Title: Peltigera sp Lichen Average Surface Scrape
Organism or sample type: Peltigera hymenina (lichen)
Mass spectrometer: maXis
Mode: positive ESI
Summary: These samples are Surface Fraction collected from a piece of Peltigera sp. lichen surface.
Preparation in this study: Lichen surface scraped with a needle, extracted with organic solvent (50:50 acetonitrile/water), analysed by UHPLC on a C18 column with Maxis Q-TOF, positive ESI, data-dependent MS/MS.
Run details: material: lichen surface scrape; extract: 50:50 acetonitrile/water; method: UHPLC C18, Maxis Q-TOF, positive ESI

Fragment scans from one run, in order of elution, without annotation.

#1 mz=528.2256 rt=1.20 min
peak_list = {
    83.8913: 8,
    95.0556: 9,
    97.0295: 9,
    150.0475: 8,
    152.0583: 9,
    175.0729: 9,
    188.9746: 8,
    190.1054: 28,
    229.0370: 10,
    238.1130: 10,
    315.1341: 9,
    326.8692: 11,
    333.0623: 10,
    336.1227: 9,
    346.7153: 9,
    352.1238: 8,
    393.1778: 10,
    419.6808: 9,
    517.5034: 8,
    520.2281: 10,
    525.2955: 11,
    528.2276: 100
}

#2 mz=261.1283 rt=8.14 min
peak_list = {
    114.0926: 8,
    131.0017: 9,
    147.9775: 8,
    150.9631: 8,
    174.9649: 8,
    197.9714: 9,
    234.9540: 8,
    238.9029: 9,
    244.9270: 8,
    259.1529: 8,
    261.1299: 100
}

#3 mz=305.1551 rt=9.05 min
peak_list = {
    91.9995: 8,
    102.0857: 8,
    141.0614: 6,
    157.9013: 6,
    170.1188: 6,
    178.1339: 7,
    203.0055: 6,
    207.0924: 7,
    217.9519: 6,
    224.9684: 6,
    236.1311: 8,
    245.9001: 13,
    246.9132: 8,
    264.0128: 7,
    265.9697: 7,
    267.0517: 8,
    280.8719: 6,
    282.9221: 6,
    286.9200: 6,
    289.2275: 13,
    303.1816: 10,
    305.1594: 100
}

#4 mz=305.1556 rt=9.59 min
peak_list = {
    144.0769: 9,
    198.8888: 10,
    201.8894: 8,
    203.0505: 8,
    208.7969: 9,
    216.0604: 8,
    224.9591: 9,
    235.2081: 10,
    237.8804: 10,
    245.8881: 10,
    248.8996: 8,
    261.9081: 8,
    263.8985: 8,
    275.0134: 7,
    282.9047: 11,
    284.9138: 9,
    285.2196: 9,
    295.1978: 8,
    300.0047: 9,
    303.1188: 8,
    303.1589: 8,
    305.1585: 100
}

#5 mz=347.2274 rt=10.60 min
peak_list = {
    115.9154: 4,
    145.0480: 4,
    158.9603: 5,
    221.1418: 5,
    225.9237: 5,
    244.9177: 4,
    247.0841: 5,
    254.7895: 5,
    257.8581: 5,
    270.0773: 4,
    281.9341: 5,
    291.2299: 5,
    299.3629: 5,
    304.9304: 4,
    309.1773: 4,
    315.8694: 7,
    319.8579: 4,
    345.2345: 4,
    345.2893: 5,
    347.2293: 100
}

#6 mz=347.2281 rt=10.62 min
peak_list = {
    100.0205: 6,
    123.9618: 6,
    167.9159: 6,
    172.8546: 5,
    179.9760: 6,
    185.9226: 6,
    190.8727: 9,
    191.1505: 9,
    248.9114: 7,
    265.8289: 6,
    272.2010: 6,
    286.9254: 6,
    301.1976: 6,
    308.8623: 8,
    311.1331: 8,
    320.7840: 9,
    328.1405: 6,
    331.0240: 7,
    345.1882: 5,
    347.2312: 100
}

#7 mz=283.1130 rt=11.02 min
peak_list = {
    86.9394: 6,
    95.8746: 6,
    128.9509: 5,
    135.1138: 5,
    177.1150: 5,
    179.0379: 6,
    190.0053: 6,
    201.1209: 5,
    211.0554: 11,
    212.0637: 6,
    222.8386: 7,
    231.9047: 6,
    238.1567: 6,
    265.1422: 6,
    266.1803: 6,
    268.0051: 4,
    283.1151: 100
}

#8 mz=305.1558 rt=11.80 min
peak_list = {
    134.1785: 4,
    159.9107: 5,
    161.8698: 5,
    172.8578: 4,
    177.9212: 4,
    180.8802: 4,
    205.0036: 4,
    229.0373: 4,
    232.2383: 4,
    235.7609: 4,
    239.8984: 4,
    243.1834: 4,
    246.8941: 5,
    256.2628: 11,
    257.2616: 4,
    263.8942: 4,
    280.8667: 4,
    283.9169: 4,
    286.2741: 4,
    299.8978: 5,
    303.2322: 4,
    305.1574: 100
}

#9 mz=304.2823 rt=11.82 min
peak_list = {
    72.0965: 2,
    104.0797: 2,
    122.0789: 2,
    122.1293: 4,
    127.9286: 2,
    149.8841: 2,
    162.1656: 2,
    180.0721: 2,
    181.0857: 2,
    185.9307: 2,
    189.8922: 2,
    190.8671: 2,
    199.1407: 2,
    217.9008: 2,
    238.0054: 2,
    245.1418: 2,
    249.1720: 2,
    251.1839: 2,
    256.2610: 7,
    257.2723: 4,
    265.1380: 2,
    304.2825: 100
}

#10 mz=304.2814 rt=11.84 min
peak_list = {
    61.0549: 3,
    97.9434: 3,
    102.1296: 4,
    104.0696: 3,
    126.9625: 3,
    130.9312: 3,
    175.0308: 3,
    184.0252: 5,
    189.0404: 4,
    190.8535: 3,
    225.0839: 3,
    227.8575: 3,
    244.2485: 3,
    245.0393: 3,
    247.8701: 4,
    247.8952: 3,
    249.1848: 4,
    256.2639: 11,
    263.0198: 3,
    264.8888: 3,
    299.9005: 4,
    304.2827: 100
}

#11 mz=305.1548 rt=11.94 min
peak_list = {
    109.9720: 4,
    123.1144: 4,
    189.0346: 4,
    217.8772: 4,
    227.9292: 4,
    231.1466: 4,
    232.8625: 4,
    241.2093: 4,
    245.8995: 4,
    246.8930: 4,
    247.7726: 4,
    257.2668: 4,
    257.9089: 4,
    261.1344: 4,
    261.9069: 4,
    263.9034: 6,
    269.9429: 4,
    280.8675: 5,
    281.9169: 4,
    287.8935: 4,
    303.0274: 4,
    305.1556: 100
}

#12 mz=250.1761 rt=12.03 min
peak_list = {
    74.0259: 5,
    95.0966: 5,
    98.0992: 6,
    109.1100: 8,
    121.1133: 6,
    132.9041: 6,
    138.9674: 5,
    150.9683: 5,
    167.9166: 5,
    173.0042: 6,
    179.0191: 7,
    182.9605: 6,
    187.2361: 7,
    201.9372: 5,
    210.9910: 6,
    223.1207: 6,
    223.9212: 6,
    223.9986: 5,
    225.0514: 5,
    233.0698: 5,
    238.8973: 5,
    250.1761: 100
}

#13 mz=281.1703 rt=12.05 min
peak_list = {
    130.0086: 3,
    163.0266: 3,
    166.8094: 3,
    167.0769: 3,
    171.0614: 10,
    172.0659: 5,
    173.1380: 4,
    174.8682: 3,
    183.0874: 3,
    196.9094: 3,
    214.9240: 3,
    215.0699: 3,
    215.9494: 4,
    217.9282: 3,
    220.9324: 3,
    233.0627: 3,
    233.8914: 4,
    236.9850: 4,
    242.7585: 3,
    251.0815: 3,
    274.8683: 3,
    281.1726: 100
}

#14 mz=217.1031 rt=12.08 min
peak_list = {
    77.1021: 8,
    105.1387: 6,
    110.9369: 6,
    121.8375: 6,
    146.9292: 6,
    158.9559: 5,
    159.0965: 5,
    175.8830: 8,
    177.9718: 5,
    200.9715: 7,
    203.9536: 7,
    217.1040: 100
}

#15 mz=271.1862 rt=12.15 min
peak_list = {
    105.0386: 7,
    117.9993: 5,
    139.1482: 6,
    157.9861: 6,
    158.9551: 6,
    174.0347: 6,
    176.9667: 7,
    191.0740: 6,
    217.8663: 7,
    221.8503: 8,
    221.9304: 8,
    227.1615: 6,
    228.1255: 6,
    230.9751: 6,
    235.1408: 6,
    236.9664: 5,
    237.9202: 6,
    247.8864: 7,
    269.1402: 8,
    269.2062: 12,
    271.1873: 100
}

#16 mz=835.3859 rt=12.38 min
peak_list = {
    219.0458: 10,
    221.1363: 14,
    257.8874: 12,
    265.0833: 10,
    345.1649: 9,
    487.7276: 8,
    511.2752: 8,
    512.5855: 8,
    513.2977: 9,
    674.3190: 8,
    698.9347: 8,
    722.7441: 8,
    723.1936: 9,
    724.4948: 9,
    733.7817: 10,
    743.7083: 8,
    772.0015: 10,
    774.6582: 8,
    829.6563: 8,
    835.3896: 100
}

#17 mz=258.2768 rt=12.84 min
peak_list = {
    57.9131: 53,
    112.1308: 56,
    117.0910: 54,
    121.8814: 76,
    127.0280: 51,
    145.9897: 46,
    173.1275: 49,
    174.9024: 49,
    176.9351: 46,
    184.8989: 45,
    195.9219: 49,
    198.8384: 56,
    207.8691: 54,
    209.1337: 42,
    214.0437: 61,
    226.0292: 54,
    230.2137: 49,
    237.0953: 48,
    242.8578: 52,
    256.2583: 100,
    256.2953: 94,
    258.2762: 62
}

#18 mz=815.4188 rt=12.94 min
peak_list = {
    96.0851: 5,
    122.1032: 5,
    131.0748: 6,
    145.0530: 11,
    155.1418: 5,
    163.0582: 13,
    199.1664: 5,
    219.1340: 6,
    219.2106: 23,
    237.2180: 32,
    255.2321: 9,
    289.0808: 5,
    290.1172: 5,
    311.2543: 20,
    312.2583: 6,
    325.1163: 14,
    326.1129: 5,
    329.2678: 100,
    330.2689: 27,
    331.2761: 11,
    491.3100: 6,
    635.3754: 8
}

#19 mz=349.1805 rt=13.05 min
peak_list = {
    163.1306: 10,
    240.8517: 8,
    245.1082: 8,
    307.8809: 7,
    328.9061: 8,
    329.2347: 8,
    330.0261: 7,
    347.2291: 6,
    349.1836: 100
}

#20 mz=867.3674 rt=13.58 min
peak_list = {
    265.0087: 4,
    335.3147: 3,
    453.1651: 100,
    453.9117: 4,
    454.1688: 32,
    455.1692: 20,
    456.1645: 5
}

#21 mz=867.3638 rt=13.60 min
peak_list = {
    163.8940: 6,
    207.1948: 5,
    249.0091: 5,
    282.8208: 6,
    412.1236: 6,
    421.3098: 5,
    437.1786: 7,
    438.1384: 5,
    446.1107: 8,
    449.0547: 4,
    452.0832: 6,
    453.1678: 100,
    454.1664: 34,
    455.1678: 13,
    456.1615: 12,
    509.4312: 7,
    617.7495: 5,
    776.8583: 6
}

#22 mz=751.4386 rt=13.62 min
peak_list = {
    337.2340: 100,
    338.2365: 15,
    339.2399: 5,
    437.1946: 29,
    438.1972: 10,
    439.2020: 5
}

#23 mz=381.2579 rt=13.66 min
peak_list = {
    76.9360: 3,
    171.0635: 12,
    172.0630: 3,
    173.0801: 7,
    175.9381: 4,
    184.0147: 4,
    213.0487: 3,
    216.1041: 3,
    222.0162: 3,
    237.0152: 3,
    239.1804: 3,
    252.0209: 3,
    259.7253: 4,
    275.7364: 4,
    293.2065: 3,
    310.1130: 3,
    328.8700: 3,
    332.0576: 4,
    339.6809: 3,
    341.0395: 4,
    352.9551: 4,
    381.2587: 100
}

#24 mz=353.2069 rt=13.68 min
peak_list = {
    121.1020: 2,
    151.0350: 4,
    153.0566: 2,
    173.0193: 26,
    182.9148: 2,
    191.1800: 3,
    201.0762: 5,
    205.0473: 7,
    219.0894: 3,
    226.1785: 2,
    255.0905: 2,
    293.2037: 5,
    312.3145: 3,
    329.3225: 3,
    329.9899: 2,
    335.1388: 2,
    343.9900: 2,
    350.1885: 3,
    350.9276: 2,
    351.1825: 10,
    351.3192: 2,
    353.2089: 100
}

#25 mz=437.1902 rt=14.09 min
peak_list = {
    147.1218: 8,
    147.9461: 8,
    155.0128: 11,
    161.0727: 8,
    163.1532: 10,
    191.1176: 7,
    197.1239: 8,
    197.8203: 9,
    256.0811: 7,
    283.2257: 9,
    284.2885: 9,
    303.1215: 9,
    306.9487: 9,
    331.8105: 8,
    333.2696: 8,
    345.9377: 8,
    353.0556: 8,
    358.3634: 9,
    381.3187: 9,
    399.4184: 8,
    419.0249: 10,
    437.1924: 100
}

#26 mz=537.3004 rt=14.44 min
peak_list = {
    156.0356: 7,
    185.8958: 8,
    187.9994: 7,
    257.2037: 7,
    322.0727: 8,
    357.9192: 6,
    371.1697: 7,
    417.8486: 9,
    427.8593: 7,
    434.8244: 8,
    441.3146: 8,
    461.3515: 6,
    479.7297: 7,
    483.3680: 7,
    484.9577: 7,
    491.2280: 7,
    495.9505: 6,
    535.2023: 7,
    535.2917: 10,
    537.3058: 100
}

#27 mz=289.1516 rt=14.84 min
peak_list = {
    92.0932: 12,
    123.1197: 8,
    136.1318: 9,
    144.0845: 9,
    170.9039: 9,
    177.0280: 6,
    205.8115: 8,
    233.0881: 51,
    233.1437: 6,
    234.0943: 7,
    280.8307: 7,
    287.1699: 7,
    289.1526: 100
}

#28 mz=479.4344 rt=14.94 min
peak_list = {
    125.1041: 9,
    179.0969: 9,
    210.1742: 8,
    225.1506: 9,
    235.7399: 9,
    247.2324: 11,
    265.1589: 11,
    274.9974: 9,
    302.1740: 9,
    321.3242: 16,
    341.2059: 9,
    344.8960: 10,
    345.1622: 8,
    351.8688: 10,
    420.2457: 8,
    421.3554: 12,
    422.3635: 16,
    460.8103: 9,
    461.4305: 44,
    462.4270: 17,
    474.3887: 8,
    479.4399: 100
}

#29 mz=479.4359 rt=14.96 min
peak_list = {
    125.1039: 8,
    225.1373: 8,
    227.1557: 9,
    239.1428: 8,
    253.1759: 10,
    298.7616: 8,
    321.3256: 24,
    322.3335: 8,
    323.0242: 9,
    339.2881: 13,
    349.3863: 9,
    409.8045: 8,
    421.3507: 20,
    421.5150: 11,
    441.2989: 16,
    453.6556: 8,
    461.4287: 29,
    462.4271: 8,
    463.4391: 11,
    477.3029: 8,
    477.4252: 10,
    479.4395: 100
}

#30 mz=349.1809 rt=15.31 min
peak_list = {
    133.0307: 5,
    185.0939: 4,
    215.9232: 4,
    217.0126: 5,
    260.1302: 4,
    269.0524: 4,
    270.1570: 6,
    282.8986: 4,
    289.9045: 4,
    289.9554: 5,
    306.1832: 4,
    307.8606: 4,
    313.7343: 4,
    333.2999: 6,
    335.2139: 5,
    344.8404: 4,
    347.1357: 4,
    347.2544: 4,
    349.1825: 100
}

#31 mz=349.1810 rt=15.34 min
peak_list = {
    88.0845: 6,
    166.7938: 6,
    194.1068: 5,
    275.0859: 4,
    281.9048: 4,
    283.1995: 6,
    311.2569: 6,
    322.9989: 5,
    327.9649: 4,
    328.7114: 5,
    329.3179: 6,
    346.2494: 4,
    346.3420: 6,
    349.1835: 100
}

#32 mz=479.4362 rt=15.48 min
peak_list = {
    99.0909: 5,
    102.1353: 6,
    103.0506: 6,
    125.1019: 9,
    126.1081: 5,
    173.0768: 5,
    225.1357: 8,
    239.1394: 5,
    321.3242: 28,
    322.3323: 7,
    365.9985: 5,
    396.0157: 5,
    406.3686: 5,
    421.3563: 8,
    422.3543: 5,
    442.3507: 6,
    461.3500: 8,
    461.4262: 35,
    462.4280: 18,
    463.4273: 13,
    477.4123: 8,
    479.4338: 100
}

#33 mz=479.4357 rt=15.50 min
peak_list = {
    246.8521: 5,
    280.3050: 5,
    293.3151: 6,
    311.1887: 5,
    318.2717: 6,
    321.3260: 10,
    322.3235: 20,
    337.1267: 5,
    369.3263: 5,
    377.7930: 5,
    400.9861: 4,
    421.3529: 9,
    422.2976: 5,
    422.3682: 10,
    423.3728: 6,
    461.4299: 32,
    462.4261: 13,
    463.2500: 5,
    463.4160: 5,
    477.2247: 5,
    477.3188: 6,
    479.4352: 100
}

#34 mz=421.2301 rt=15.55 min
peak_list = {
    128.0391: 7,
    149.0181: 8,
    158.0183: 7,
    166.0567: 8,
    185.9745: 7,
    204.2232: 8,
    210.1793: 10,
    211.1412: 10,
    248.0960: 8,
    260.1422: 9,
    303.1529: 8,
    321.1367: 21,
    321.2409: 11,
    331.9014: 7,
    367.1467: 7,
    391.7706: 9,
    410.2993: 7,
    419.1824: 15,
    419.2134: 7,
    419.2679: 8,
    419.3129: 8,
    421.2272: 100
}

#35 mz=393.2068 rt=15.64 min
peak_list = {
    149.0225: 11,
    223.9454: 9,
    233.0550: 10,
    294.2036: 7,
    300.9225: 10,
    313.1667: 8,
    318.0391: 7,
    333.1906: 9,
    354.7302: 11,
    359.8165: 10,
    393.2102: 100
}

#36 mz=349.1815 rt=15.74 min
peak_list = {
    120.0208: 5,
    121.9560: 5,
    139.9523: 5,
    158.8127: 5,
    163.1155: 5,
    167.9603: 6,
    180.1315: 5,
    203.1356: 5,
    205.1233: 5,
    207.0319: 9,
    232.0563: 6,
    255.0572: 5,
    269.2022: 6,
    296.7112: 5,
    347.1723: 7,
    349.1836: 100
}

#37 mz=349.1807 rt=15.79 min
peak_list = {
    109.9429: 7,
    150.0230: 6,
    226.8969: 6,
    231.0530: 7,
    250.7769: 5,
    281.1825: 7,
    281.9106: 6,
    281.9340: 6,
    309.1491: 6,
    346.3186: 7,
    347.2492: 10,
    349.1822: 100
}

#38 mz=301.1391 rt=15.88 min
peak_list = {
    51.9252: 5,
    112.1346: 4,
    149.0252: 6,
    167.8282: 4,
    175.8875: 5,
    177.0641: 4,
    184.0277: 4,
    193.1230: 6,
    196.8946: 5,
    205.9701: 4,
    219.8590: 4,
    235.2041: 4,
    245.0733: 4,
    253.2540: 4,
    258.2544: 6,
    258.8753: 4,
    264.2443: 5,
    278.8744: 5,
    299.2078: 4,
    301.1411: 100
}

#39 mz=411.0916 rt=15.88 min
peak_list = {
    111.0622: 5,
    162.1299: 6,
    164.1588: 4,
    217.0672: 4,
    249.1343: 5,
    275.0619: 4,
    277.0858: 4,
    319.1818: 4,
    359.7395: 4,
    383.9229: 4,
    386.0864: 6,
    390.2744: 5,
    397.6855: 5,
    408.3014: 6,
    409.1841: 3,
    409.3009: 4,
    409.3396: 4,
    409.3920: 4,
    411.0904: 100
}

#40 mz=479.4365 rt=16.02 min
peak_list = {
    125.1029: 7,
    133.0418: 6,
    141.9843: 7,
    145.0314: 6,
    157.0366: 7,
    161.1081: 7,
    214.1102: 6,
    218.9778: 7,
    225.1440: 6,
    251.1588: 9,
    298.3448: 6,
    408.2015: 6,
    415.7680: 7,
    421.3586: 18,
    426.3825: 7,
    437.3014: 6,
    450.7934: 7,
    455.1097: 6,
    461.4278: 32,
    462.4306: 31,
    463.4101: 7,
    479.4374: 100
}

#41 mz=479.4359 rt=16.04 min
peak_list = {
    77.9482: 8,
    121.0278: 7,
    123.0838: 7,
    125.1045: 11,
    189.0377: 7,
    225.1440: 16,
    226.9272: 6,
    227.1646: 7,
    232.1771: 7,
    281.2631: 6,
    304.8984: 7,
    321.3188: 12,
    394.1615: 6,
    415.2000: 7,
    421.3537: 12,
    423.3726: 7,
    436.0869: 7,
    461.4270: 51,
    462.4329: 21,
    463.4243: 11,
    477.4191: 9,
    479.4379: 100
}

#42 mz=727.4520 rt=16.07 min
peak_list = {
    239.1648: 9,
    252.8713: 10,
    296.9609: 9,
    301.1324: 8,
    440.0945: 7,
    448.3837: 7,
    508.7575: 7,
    546.3751: 7,
    546.4821: 8,
    641.3237: 8,
    662.7913: 8,
    685.4292: 9,
    686.4826: 8,
    704.4647: 7,
    727.4580: 100
}

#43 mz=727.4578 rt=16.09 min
peak_list = {
    226.9451: 5,
    226.9839: 6,
    246.1183: 7,
    260.8486: 7,
    266.8098: 5,
    303.1490: 5,
    304.9016: 7,
    388.8604: 5,
    410.8029: 7,
    411.8564: 5,
    430.2292: 5,
    441.3474: 5,
    449.3867: 6,
    524.6226: 6,
    556.7184: 5,
    564.6642: 6,
    640.5172: 5,
    670.7462: 5,
    685.4341: 6,
    686.4330: 7,
    687.4573: 5,
    727.4572: 100
}

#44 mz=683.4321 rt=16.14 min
peak_list = {
    191.8252: 6,
    220.9404: 5,
    277.9877: 6,
    287.1580: 6,
    403.0500: 5,
    403.9895: 7,
    406.2690: 5,
    414.2469: 6,
    453.2809: 5,
    469.2934: 7,
    501.0333: 6,
    518.8941: 6,
    562.0989: 8,
    579.1046: 6,
    594.0087: 5,
    596.3151: 5,
    603.9407: 6,
    614.0094: 5,
    636.9154: 5,
    639.1979: 7,
    676.7801: 6,
    683.4326: 100
}

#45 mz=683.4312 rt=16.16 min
peak_list = {
    158.9626: 5,
    184.0951: 6,
    184.8926: 5,
    196.0631: 5,
    209.0693: 6,
    289.1241: 6,
    311.1170: 5,
    322.2005: 5,
    331.1577: 5,
    403.2614: 4,
    450.9572: 5,
    557.2909: 5,
    558.2968: 7,
    562.2494: 5,
    574.3244: 5,
    577.6537: 5,
    597.3454: 5,
    598.3382: 7,
    641.0102: 5,
    674.7927: 6,
    680.6581: 5,
    683.4308: 100
}

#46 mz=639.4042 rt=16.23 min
peak_list = {
    110.0350: 4,
    132.9821: 4,
    148.1230: 4,
    165.0503: 4,
    184.8877: 4,
    268.9570: 4,
    283.0351: 4,
    320.8701: 5,
    330.3550: 5,
    425.9513: 5,
    440.9803: 4,
    468.1696: 4,
    495.4410: 4,
    506.2692: 4,
    515.8936: 4,
    544.3442: 4,
    566.1844: 4,
    588.9274: 6,
    598.9485: 4,
    636.4261: 4,
    637.1092: 4,
    639.4064: 100
}

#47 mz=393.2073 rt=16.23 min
peak_list = {
    143.1084: 11,
    144.8901: 8,
    166.1157: 8,
    173.8376: 8,
    186.0125: 11,
    194.1149: 9,
    278.7354: 9,
    293.2071: 13,
    297.0811: 9,
    298.2452: 7,
    299.0673: 7,
    301.1282: 5,
    315.0322: 8,
    377.0211: 9,
    377.2530: 7,
    390.2949: 7,
    393.2076: 100
}

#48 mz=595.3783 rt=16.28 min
peak_list = {
    155.0661: 3,
    184.1040: 4,
    214.1835: 4,
    215.0874: 4,
    224.0581: 3,
    227.7530: 5,
    271.1489: 7,
    297.2498: 4,
    303.1343: 6,
    347.1762: 5,
    347.7958: 4,
    363.1427: 4,
    411.8723: 5,
    472.0717: 4,
    473.2746: 4,
    474.3057: 3,
    494.1801: 4,
    538.1497: 4,
    540.0074: 4,
    562.8563: 4,
    590.6347: 4,
    595.3803: 100
}

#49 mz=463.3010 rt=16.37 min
peak_list = {
    107.0795: 7,
    135.9008: 6,
    149.0297: 6,
    175.1092: 7,
    187.0664: 8,
    188.0640: 7,
    199.0869: 7,
    201.0829: 7,
    283.0338: 7,
    307.2196: 6,
    329.1752: 8,
    330.0966: 7,
    331.0121: 6,
    340.7842: 7,
    379.1943: 9,
    393.2127: 6,
    404.2524: 7,
    407.3236: 8,
    421.7166: 7,
    461.2841: 8,
    461.3315: 6,
    463.3004: 100
}

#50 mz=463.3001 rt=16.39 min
peak_list = {
    127.0318: 7,
    128.0365: 5,
    149.0493: 7,
    156.1395: 5,
    164.9858: 5,
    171.0665: 5,
    197.0731: 4,
    226.9576: 4,
    245.2070: 4,
    305.0887: 5,
    318.6944: 5,
    329.8729: 5,
    336.1527: 6,
    343.3356: 5,
    378.1878: 6,
    393.2112: 4,
    406.3727: 5,
    431.4182: 5,
    445.9203: 4,
    460.7753: 4,
    461.2432: 5,
    463.2986: 100
}

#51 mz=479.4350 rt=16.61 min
peak_list = {
    125.1066: 7,
    146.9458: 4,
    189.1584: 5,
    214.1278: 5,
    220.8700: 5,
    225.1376: 6,
    226.1435: 6,
    251.9229: 5,
    252.1378: 6,
    309.8958: 4,
    311.2672: 4,
    315.1772: 4,
    323.3350: 5,
    324.6857: 4,
    347.4056: 4,
    421.3696: 6,
    423.3775: 6,
    433.2490: 4,
    461.4274: 37,
    462.4324: 17,
    463.4356: 7,
    479.4388: 100
}

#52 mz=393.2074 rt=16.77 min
peak_list = {
    154.0824: 4,
    161.1307: 7,
    178.0560: 5,
    230.0739: 5,
    241.0983: 4,
    242.8507: 6,
    281.1793: 8,
    288.2688: 6,
    301.8786: 4,
    309.1598: 5,
    316.3082: 6,
    318.6950: 5,
    329.2426: 8,
    355.0064: 6,
    361.2021: 5,
    367.6536: 5,
    376.2943: 7,
    390.2939: 18,
    391.2935: 4,
    393.2080: 100
}

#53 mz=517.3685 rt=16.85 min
peak_list = {
    173.0719: 8,
    222.9899: 7,
    224.0701: 7,
    233.2916: 6,
    363.2217: 9,
    379.2155: 6,
    405.3316: 8,
    450.2993: 8,
    452.7100: 7,
    482.8130: 11,
    514.1818: 7,
    515.3458: 6,
    517.3701: 100
}

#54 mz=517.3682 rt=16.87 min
peak_list = {
    207.0575: 4,
    242.9226: 5,
    289.0168: 4,
    301.1397: 5,
    303.1566: 4,
    341.8855: 4,
    404.1706: 6,
    406.3222: 6,
    432.2348: 5,
    453.8586: 4,
    459.8526: 4,
    472.1273: 5,
    488.2026: 4,
    501.3109: 5,
    514.3581: 4,
    515.2839: 4,
    515.3561: 9,
    517.3682: 100
}

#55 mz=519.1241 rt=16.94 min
peak_list = {
    66.9564: 6,
    67.9683: 7,
    158.1114: 7,
    173.0219: 25,
    187.0352: 100,
    188.0387: 11,
    189.0384: 6,
    205.0470: 10,
    223.0618: 7,
    286.7952: 7,
    329.2426: 9,
    337.0690: 24,
    338.0720: 9,
    357.0773: 7,
    378.2133: 6,
    425.6649: 6,
    467.1293: 6,
    476.1978: 8,
    516.4467: 6,
    517.0484: 8,
    517.3666: 22,
    517.5133: 7
}

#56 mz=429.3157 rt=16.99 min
peak_list = {
    151.0215: 6,
    165.1213: 6,
    180.9891: 7,
    226.9534: 5,
    227.0164: 6,
    276.1353: 5,
    294.9320: 5,
    296.8605: 5,
    325.1579: 7,
    339.0012: 7,
    341.9024: 6,
    363.2016: 6,
    371.0533: 6,
    373.3534: 9,
    381.1855: 6,
    385.2180: 7,
    389.0126: 6,
    404.9334: 5,
    408.3369: 6,
    427.3022: 11,
    429.3139: 100
}

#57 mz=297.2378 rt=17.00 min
peak_list = {
    128.0275: 7,
    132.1475: 9,
    151.0374: 7,
    157.9202: 8,
    158.1529: 7,
    159.9652: 7,
    165.0522: 11,
    208.8274: 7,
    209.0029: 8,
    223.9750: 7,
    226.9534: 10,
    226.9804: 12,
    238.9854: 7,
    240.9841: 7,
    242.9591: 10,
    244.9919: 7,
    252.9654: 9,
    257.2379: 7,
    277.2359: 7,
    281.0386: 9,
    290.2416: 8,
    297.2376: 100
}

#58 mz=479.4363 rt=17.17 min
peak_list = {
    95.0307: 8,
    135.9088: 9,
    149.8871: 8,
    227.9392: 8,
    239.1161: 9,
    265.7941: 8,
    280.1666: 8,
    283.0557: 11,
    302.3224: 8,
    321.3251: 14,
    325.1417: 8,
    371.3430: 8,
    410.8284: 8,
    422.3699: 9,
    442.3078: 8,
    451.7753: 11,
    457.3086: 11,
    461.4323: 29,
    462.4302: 30,
    476.3842: 8,
    477.3464: 8,
    479.4371: 100
}

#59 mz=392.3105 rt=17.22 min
peak_list = {
    122.0592: 26,
    136.0778: 26,
    159.1186: 24,
    163.0263: 32,
    164.1081: 22,
    178.0855: 25,
    179.0936: 24,
    192.1290: 23,
    197.2386: 30,
    221.1735: 41,
    236.1610: 31,
    248.1744: 34,
    277.1990: 24,
    291.2778: 23,
    306.9037: 28,
    315.3077: 23,
    316.7726: 24,
    324.7859: 23,
    347.7766: 27,
    353.1756: 31,
    374.3005: 48,
    392.3097: 100
}

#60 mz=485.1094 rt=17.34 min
peak_list = {
    121.0301: 2,
    205.8078: 2,
    217.1939: 2,
    273.0231: 3,
    288.9355: 2,
    301.0774: 3,
    315.1559: 2,
    332.0104: 3,
    357.3447: 3,
    393.7984: 3,
    404.8390: 2,
    405.2957: 3,
    425.7296: 2,
    431.1140: 2,
    442.2949: 3,
    445.5269: 2,
    453.2787: 3,
    480.5281: 2,
    482.2971: 4,
    482.4417: 3,
    482.7889: 3,
    485.1135: 100
}
